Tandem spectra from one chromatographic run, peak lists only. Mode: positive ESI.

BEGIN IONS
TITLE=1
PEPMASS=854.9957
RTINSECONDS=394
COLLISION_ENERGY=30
104.1065 5
105.0711 5
125.0001 10
181.0273 7
184.0733 100
185.0773 5
210.8970 5
436.6654 5
524.3143 55
525.3193 14
END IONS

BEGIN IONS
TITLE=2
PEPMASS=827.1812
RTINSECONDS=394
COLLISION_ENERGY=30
184.0733 100
185.0766 4
END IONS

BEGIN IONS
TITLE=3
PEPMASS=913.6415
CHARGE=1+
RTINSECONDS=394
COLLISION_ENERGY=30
106.9022 91
109.9264 88
119.3952 96
158.7829 96
167.7052 84
171.2462 85
607.4822 100
END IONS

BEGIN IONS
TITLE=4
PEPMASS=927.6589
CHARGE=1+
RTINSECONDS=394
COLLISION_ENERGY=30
110.0869 49
184.0725 100
317.3680 45
386.0807 47
602.0889 46
619.7245 47
END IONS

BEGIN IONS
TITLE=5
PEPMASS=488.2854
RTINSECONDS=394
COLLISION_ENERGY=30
65.0793 97
84.9406 99
197.7859 100
308.9287 98
END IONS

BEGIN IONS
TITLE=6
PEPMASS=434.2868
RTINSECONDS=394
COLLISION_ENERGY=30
134.0596 100
153.9866 94
313.9131 93
321.2358 92
322.3484 85
END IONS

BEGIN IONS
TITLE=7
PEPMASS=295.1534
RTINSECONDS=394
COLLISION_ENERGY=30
144.1297 77
147.0201 94
209.8553 100
213.7872 89
234.9786 98
END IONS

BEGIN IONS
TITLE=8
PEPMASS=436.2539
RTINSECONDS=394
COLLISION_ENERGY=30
52.2018 100
63.2507 68
63.5803 88
66.5904 70
102.8699 77
109.1328 75
194.0867 68
END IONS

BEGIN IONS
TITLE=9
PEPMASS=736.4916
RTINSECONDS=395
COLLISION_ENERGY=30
185.5390 90
541.0770 84
566.6620 100
END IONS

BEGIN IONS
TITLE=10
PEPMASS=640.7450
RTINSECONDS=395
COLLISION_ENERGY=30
74.8990 93
150.5549 94
507.5158 100
END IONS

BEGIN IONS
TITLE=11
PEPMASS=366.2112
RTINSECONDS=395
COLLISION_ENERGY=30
60.7691 100
63.6085 77
66.6755 82
72.8579 79
81.0703 90
88.1315 81
184.4998 88
211.1757 79
341.6442 85
342.6180 83
END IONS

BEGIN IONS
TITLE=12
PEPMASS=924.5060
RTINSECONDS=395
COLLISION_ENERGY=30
133.9637 51
210.9542 42
362.2047 51
524.3156 100
727.2785 48
END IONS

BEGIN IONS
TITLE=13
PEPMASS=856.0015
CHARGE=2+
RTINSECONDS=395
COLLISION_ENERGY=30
184.0732 100
185.0775 13
282.9303 10
402.8187 9
467.7699 10
524.3128 66
525.3187 32
608.3279 9
714.2842 11
1221.9120 10
1350.7390 10
1698.9697 11
END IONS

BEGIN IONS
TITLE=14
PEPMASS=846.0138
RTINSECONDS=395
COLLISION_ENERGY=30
181.0256 15
184.0731 75
249.1346 8
341.1801 31
448.3290 10
524.3138 100
525.3192 34
805.4124 10
END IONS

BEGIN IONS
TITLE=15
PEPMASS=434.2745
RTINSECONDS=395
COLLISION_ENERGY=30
113.8969 96
147.8336 99
219.0873 82
241.7409 95
345.1824 100
END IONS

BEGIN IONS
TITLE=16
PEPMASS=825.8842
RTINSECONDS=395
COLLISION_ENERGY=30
184.0734 100
END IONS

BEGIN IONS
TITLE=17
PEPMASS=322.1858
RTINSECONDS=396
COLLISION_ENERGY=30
68.2218 81
83.7743 81
88.6719 80
103.6465 100
131.6282 85
215.1930 82
227.1976 99
END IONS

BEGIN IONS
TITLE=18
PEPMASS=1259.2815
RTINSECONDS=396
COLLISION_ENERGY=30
198.0877 10
199.8403 10
229.9847 10
239.0401 11
341.1791 11
445.0973 10
524.3134 100
525.3170 28
526.7268 10
864.4861 20
865.4958 12
END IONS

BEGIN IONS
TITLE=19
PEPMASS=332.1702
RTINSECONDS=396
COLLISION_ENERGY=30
59.7133 95
67.2781 94
106.7011 94
161.7478 92
220.4904 100
263.0920 95
298.9127 99
END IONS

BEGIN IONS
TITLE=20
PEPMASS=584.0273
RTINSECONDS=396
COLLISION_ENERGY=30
73.4762 79
89.0603 92
158.9328 80
163.6117 100
331.8105 89
END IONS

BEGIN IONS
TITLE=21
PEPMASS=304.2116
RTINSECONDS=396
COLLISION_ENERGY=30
174.0126 100
183.3548 90
END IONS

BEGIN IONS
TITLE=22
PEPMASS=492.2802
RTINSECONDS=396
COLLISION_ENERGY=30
66.1457 97
96.9752 88
101.0300 93
114.3857 95
137.4975 100
231.5319 85
END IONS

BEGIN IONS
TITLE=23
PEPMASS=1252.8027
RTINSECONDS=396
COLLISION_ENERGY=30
130.1203 15
184.0733 100
185.0767 19
239.1035 18
331.3337 15
525.3218 17
610.2531 15
640.7847 19
1210.5907 16
1218.6808 15
1248.9419 17
END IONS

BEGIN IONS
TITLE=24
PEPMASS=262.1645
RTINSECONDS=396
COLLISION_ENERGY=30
51.5208 81
62.9811 100
77.1995 91
END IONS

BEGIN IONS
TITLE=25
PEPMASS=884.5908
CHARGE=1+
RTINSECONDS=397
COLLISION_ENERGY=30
184.0732 100
END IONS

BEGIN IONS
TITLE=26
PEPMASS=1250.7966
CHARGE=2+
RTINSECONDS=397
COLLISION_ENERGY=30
184.0731 100
185.0772 5
524.3163 14
525.3170 4
665.4539 31
666.4590 11
789.4399 10
790.4543 5
826.5400 10
827.5425 5
848.5184 17
849.5253 8
END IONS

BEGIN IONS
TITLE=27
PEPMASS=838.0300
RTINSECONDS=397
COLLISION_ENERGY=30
146.9814 5
184.0732 100
524.3119 5
665.4548 8
END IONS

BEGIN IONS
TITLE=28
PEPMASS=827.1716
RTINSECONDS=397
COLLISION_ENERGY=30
184.0733 100
185.0765 4
END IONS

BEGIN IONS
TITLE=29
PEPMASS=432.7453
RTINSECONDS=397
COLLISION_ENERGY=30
54.2509 35
63.5362 37
63.9894 34
103.2874 37
200.4723 34
341.1782 100
END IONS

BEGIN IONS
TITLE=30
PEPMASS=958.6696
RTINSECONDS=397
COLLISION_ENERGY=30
106.3304 12
184.0735 100
212.9095 15
355.4814 14
END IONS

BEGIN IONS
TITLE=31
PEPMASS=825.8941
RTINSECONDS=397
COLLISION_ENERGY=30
184.0733 100
END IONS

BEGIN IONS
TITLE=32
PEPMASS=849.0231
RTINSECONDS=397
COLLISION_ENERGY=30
146.9816 61
184.0731 4
487.2223 5
643.4709 5
665.4534 100
666.4570 50
789.4454 16
790.4477 10
END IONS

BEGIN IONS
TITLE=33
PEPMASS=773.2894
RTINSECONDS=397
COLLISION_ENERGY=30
138.9360 18
184.0731 100
END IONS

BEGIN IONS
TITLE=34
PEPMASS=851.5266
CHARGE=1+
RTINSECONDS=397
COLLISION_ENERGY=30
146.9820 68
184.0737 69
283.0359 15
441.2876 14
666.4551 33
667.4628 68
668.4615 100
792.4540 18
END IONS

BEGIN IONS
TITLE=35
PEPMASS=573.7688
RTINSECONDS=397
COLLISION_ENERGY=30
79.1974 90
224.1968 86
276.8523 82
487.5867 100
END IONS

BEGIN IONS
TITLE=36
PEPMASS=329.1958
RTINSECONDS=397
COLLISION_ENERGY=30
50.3776 76
58.2500 92
61.6281 92
75.5473 88
77.4833 82
127.7614 85
146.3293 82
186.8954 100
305.9958 79
END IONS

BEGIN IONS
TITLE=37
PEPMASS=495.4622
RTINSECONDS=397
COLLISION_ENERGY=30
53.7546 83
59.6575 81
104.6990 80
121.0433 80
184.3820 100
388.6546 92
END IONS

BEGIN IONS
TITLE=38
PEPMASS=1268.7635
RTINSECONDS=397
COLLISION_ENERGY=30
184.0730 76
198.0884 9
289.0675 9
301.7568 9
393.9896 8
524.3146 100
525.3199 32
586.5334 10
1023.8658 9
END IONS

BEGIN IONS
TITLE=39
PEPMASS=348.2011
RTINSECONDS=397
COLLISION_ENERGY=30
59.2844 95
99.6732 100
END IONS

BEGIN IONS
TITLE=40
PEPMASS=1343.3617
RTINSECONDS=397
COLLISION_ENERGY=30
154.8345 100
175.8676 95
245.0227 85
485.6349 81
END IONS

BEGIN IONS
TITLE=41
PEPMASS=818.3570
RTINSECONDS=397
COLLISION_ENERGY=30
126.8648 8
184.0732 100
185.0769 17
374.4419 9
587.6168 7
603.9564 7
END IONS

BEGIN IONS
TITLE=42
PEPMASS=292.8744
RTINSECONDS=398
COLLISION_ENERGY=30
66.7518 92
72.9953 100
111.6346 94
END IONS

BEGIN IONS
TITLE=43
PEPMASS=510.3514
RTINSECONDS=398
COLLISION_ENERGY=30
57.1396 100
58.8941 86
58.8975 82
150.3559 86
151.2991 91
312.3577 89
END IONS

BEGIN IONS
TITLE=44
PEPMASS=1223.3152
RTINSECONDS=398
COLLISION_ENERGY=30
139.1266 91
163.0251 100
186.8196 91
572.5043 96
871.6027 98
END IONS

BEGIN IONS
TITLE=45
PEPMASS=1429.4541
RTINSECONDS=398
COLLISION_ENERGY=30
225.1206 75
306.6666 73
651.1888 81
1246.3334 100
1275.1008 83
END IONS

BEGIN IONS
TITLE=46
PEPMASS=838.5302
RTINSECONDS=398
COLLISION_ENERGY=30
146.9812 4
184.0732 100
524.3127 5
665.4539 5
666.4607 4
END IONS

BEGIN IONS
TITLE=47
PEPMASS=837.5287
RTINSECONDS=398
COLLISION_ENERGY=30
124.9998 4
146.9819 9
184.0731 100
524.3095 12
665.4532 21
666.4557 6
789.4489 4
END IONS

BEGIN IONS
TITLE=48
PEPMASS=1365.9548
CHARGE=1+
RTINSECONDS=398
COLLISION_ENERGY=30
184.0731 100
826.5385 9
END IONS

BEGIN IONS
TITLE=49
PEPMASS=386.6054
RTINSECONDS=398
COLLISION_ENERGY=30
55.8682 100
67.0538 84
72.1513 84
95.9281 80
115.5111 79
129.1009 86
END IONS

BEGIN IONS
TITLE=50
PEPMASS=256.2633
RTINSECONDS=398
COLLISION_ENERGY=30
59.9475 20
88.1035 23
108.8761 20
256.2643 100
END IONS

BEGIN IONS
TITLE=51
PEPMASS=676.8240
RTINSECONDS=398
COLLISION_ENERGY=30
119.0855 8
184.0729 100
186.9265 6
296.9300 7
301.8074 8
347.0110 8
END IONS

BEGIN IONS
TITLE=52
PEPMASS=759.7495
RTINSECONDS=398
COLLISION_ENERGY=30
121.8406 73
184.0736 100
259.8325 69
741.0184 79
END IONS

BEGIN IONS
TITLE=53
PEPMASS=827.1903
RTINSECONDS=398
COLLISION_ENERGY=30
184.0733 100
185.0765 5
END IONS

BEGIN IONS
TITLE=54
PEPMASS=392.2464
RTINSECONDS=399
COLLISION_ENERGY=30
64.0401 10
95.9167 9
149.0230 100
150.0268 27
167.0350 12
275.2494 11
END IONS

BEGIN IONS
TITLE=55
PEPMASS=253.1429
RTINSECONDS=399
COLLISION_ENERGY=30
61.2684 91
68.0451 89
85.7800 93
125.6825 88
134.7383 87
161.1769 94
176.0918 83
178.5658 93
235.6933 100
END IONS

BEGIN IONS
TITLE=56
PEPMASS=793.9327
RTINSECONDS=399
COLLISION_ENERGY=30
92.0662 7
115.0491 8
184.0733 100
719.2540 8
END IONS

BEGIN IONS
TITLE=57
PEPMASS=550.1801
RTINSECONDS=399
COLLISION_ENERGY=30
64.2386 76
73.4299 79
88.6201 100
149.2685 77
152.2142 88
156.7128 89
218.4636 91
482.1331 82
END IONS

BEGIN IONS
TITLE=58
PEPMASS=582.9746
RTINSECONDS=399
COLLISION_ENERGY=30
65.1194 93
81.9908 89
131.4194 93
167.0527 100
END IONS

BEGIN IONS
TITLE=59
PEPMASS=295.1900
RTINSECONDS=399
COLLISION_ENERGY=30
56.0082 100
67.0289 89
90.0910 100
101.9244 98
237.0245 90
END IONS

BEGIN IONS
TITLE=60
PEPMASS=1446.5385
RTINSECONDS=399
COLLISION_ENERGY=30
184.0730 100
878.4659 94
END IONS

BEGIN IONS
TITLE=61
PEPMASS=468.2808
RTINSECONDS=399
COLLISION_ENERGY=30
52.9284 81
89.0592 100
131.1218 72
176.1955 74
424.6654 87
425.1411 77
END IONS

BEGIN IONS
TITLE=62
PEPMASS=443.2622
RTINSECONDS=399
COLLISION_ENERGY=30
50.6131 69
64.0234 76
77.4697 74
82.3510 69
88.1803 70
176.9613 75
330.4301 100
391.8194 95
END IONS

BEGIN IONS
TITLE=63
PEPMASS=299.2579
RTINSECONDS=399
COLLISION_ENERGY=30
67.0481 95
84.3373 87
114.1829 91
169.0847 91
224.9073 100
END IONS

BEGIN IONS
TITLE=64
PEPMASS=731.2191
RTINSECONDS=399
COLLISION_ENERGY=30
102.0283 82
121.8384 82
133.0184 82
260.1282 89
287.2475 83
293.8560 95
365.7177 84
386.2789 80
424.4044 88
505.8859 82
527.9274 90
551.1212 99
600.2195 100
611.3206 97
END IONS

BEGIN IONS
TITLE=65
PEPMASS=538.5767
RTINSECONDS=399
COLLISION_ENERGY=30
94.6442 79
140.6481 68
168.2542 72
187.3192 70
202.5921 80
397.3647 100
END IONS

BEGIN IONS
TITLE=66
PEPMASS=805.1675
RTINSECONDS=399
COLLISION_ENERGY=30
86.0965 4
184.0731 100
185.0767 24
186.0772 8
END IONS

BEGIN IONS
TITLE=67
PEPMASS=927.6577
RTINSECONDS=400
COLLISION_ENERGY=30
184.0738 100
220.1289 40
340.2007 40
341.6679 34
END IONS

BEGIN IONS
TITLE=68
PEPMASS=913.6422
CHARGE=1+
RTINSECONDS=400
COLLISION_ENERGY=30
125.6940 31
156.3472 29
184.0740 100
304.5690 27
373.8669 31
772.3831 31
END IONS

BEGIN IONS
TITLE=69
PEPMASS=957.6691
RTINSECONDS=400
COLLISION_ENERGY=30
150.8444 8
184.0735 100
480.5355 7
605.6516 7
END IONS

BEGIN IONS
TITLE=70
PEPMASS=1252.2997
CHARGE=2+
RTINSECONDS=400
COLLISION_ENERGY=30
184.0732 100
234.5779 6
524.3144 24
525.3181 15
665.4572 18
666.4583 19
667.4662 8
790.4448 12
848.5211 11
END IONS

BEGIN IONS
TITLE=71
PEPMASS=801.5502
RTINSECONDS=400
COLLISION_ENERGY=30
184.0732 100
219.1742 21
END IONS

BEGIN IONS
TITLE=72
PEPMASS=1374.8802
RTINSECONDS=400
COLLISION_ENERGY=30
616.9097 100
839.9798 95
961.1749 84
1019.6829 94
END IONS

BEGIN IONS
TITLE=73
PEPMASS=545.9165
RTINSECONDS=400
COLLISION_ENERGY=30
74.1081 90
86.0337 76
149.9402 96
266.9920 81
409.3442 100
532.7137 80
END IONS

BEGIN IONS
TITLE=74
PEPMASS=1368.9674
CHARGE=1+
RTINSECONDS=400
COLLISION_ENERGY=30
184.0733 100
185.0773 17
186.0781 6
225.1059 5
541.0578 5
END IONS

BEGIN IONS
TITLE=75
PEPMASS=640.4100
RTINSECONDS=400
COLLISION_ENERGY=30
90.8891 89
144.8577 80
159.0544 100
199.1485 82
215.0648 78
268.3257 83
302.9888 85
303.2930 79
412.8960 85
485.4289 79
513.3595 79
549.8164 78
597.2443 78
600.2429 82
END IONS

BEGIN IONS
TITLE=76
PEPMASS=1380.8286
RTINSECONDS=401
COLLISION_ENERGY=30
181.3931 96
232.4567 98
857.7717 84
866.7957 100
1355.4713 100
END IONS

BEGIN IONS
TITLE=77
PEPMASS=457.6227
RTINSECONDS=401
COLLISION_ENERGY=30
95.4169 86
113.0596 85
135.1571 93
151.3034 100
175.7608 85
END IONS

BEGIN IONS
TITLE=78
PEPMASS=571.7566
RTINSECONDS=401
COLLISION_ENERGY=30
69.8040 78
133.0863 89
197.3461 76
284.2972 85
566.3149 100
END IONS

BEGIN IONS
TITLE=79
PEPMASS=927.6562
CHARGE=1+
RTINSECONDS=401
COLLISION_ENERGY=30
184.0734 100
329.7613 71
583.0124 65
703.0823 66
END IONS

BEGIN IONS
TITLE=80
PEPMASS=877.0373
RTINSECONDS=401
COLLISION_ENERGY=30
123.1170 62
166.1596 89
167.1625 43
184.0738 50
202.1081 57
216.1239 88
285.1835 44
348.9930 39
467.3096 45
508.3611 39
857.5540 70
858.0552 68
858.5489 100
859.0652 71
END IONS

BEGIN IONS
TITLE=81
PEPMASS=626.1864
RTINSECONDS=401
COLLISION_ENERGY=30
81.6989 91
132.6399 94
145.6328 95
594.4426 100
END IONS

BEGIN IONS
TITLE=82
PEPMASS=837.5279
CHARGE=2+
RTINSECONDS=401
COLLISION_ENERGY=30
184.0731 100
185.0765 12
END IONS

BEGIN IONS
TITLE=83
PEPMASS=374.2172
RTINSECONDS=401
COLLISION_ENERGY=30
55.3029 100
58.8231 83
60.4156 87
66.9935 91
74.4513 90
274.4292 88
END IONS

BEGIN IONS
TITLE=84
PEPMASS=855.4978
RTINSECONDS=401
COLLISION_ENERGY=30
125.0002 5
184.0524 5
184.0731 100
185.0771 7
524.3150 12
END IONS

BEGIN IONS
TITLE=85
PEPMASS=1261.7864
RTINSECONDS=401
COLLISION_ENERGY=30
146.9818 40
184.0740 6
241.0437 5
318.0095 6
401.8099 5
432.7864 5
487.2194 6
665.4544 100
666.4587 42
789.4489 31
790.4539 7
848.5179 23
849.5281 12
973.1303 5
END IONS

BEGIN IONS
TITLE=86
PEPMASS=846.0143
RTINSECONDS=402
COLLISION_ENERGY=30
125.0002 4
184.0731 100
341.1760 8
524.3207 15
525.3143 7
662.4752 7
END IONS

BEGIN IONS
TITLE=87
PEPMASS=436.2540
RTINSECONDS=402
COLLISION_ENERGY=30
58.0753 38
95.9499 43
113.0595 43
122.9799 38
149.0229 100
END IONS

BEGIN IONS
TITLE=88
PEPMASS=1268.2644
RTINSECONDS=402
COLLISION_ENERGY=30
174.0960 21
174.8644 17
184.0735 75
524.3143 100
525.3136 40
863.1010 17
END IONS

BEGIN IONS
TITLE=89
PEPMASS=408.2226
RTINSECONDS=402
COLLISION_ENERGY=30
52.6217 87
56.6237 85
67.8292 93
91.6331 99
97.9279 99
322.5326 100
END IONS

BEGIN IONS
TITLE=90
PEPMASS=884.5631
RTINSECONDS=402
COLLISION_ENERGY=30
184.0731 100
826.5366 4
END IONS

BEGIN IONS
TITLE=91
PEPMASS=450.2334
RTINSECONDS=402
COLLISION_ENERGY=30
88.1121 100
99.0438 69
135.9339 60
139.8309 55
END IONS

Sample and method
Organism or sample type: Caenorhabditis elegans
Mass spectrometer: Thermo Orbitrap ID-X Tribrid
Method: positive mode lipidomics, C18
Time: day 1 adult
Medium: NGM plates with OP50, 51 mM NaCl
Genotype: wild type
Material: whole worms (day 1 adults)
Run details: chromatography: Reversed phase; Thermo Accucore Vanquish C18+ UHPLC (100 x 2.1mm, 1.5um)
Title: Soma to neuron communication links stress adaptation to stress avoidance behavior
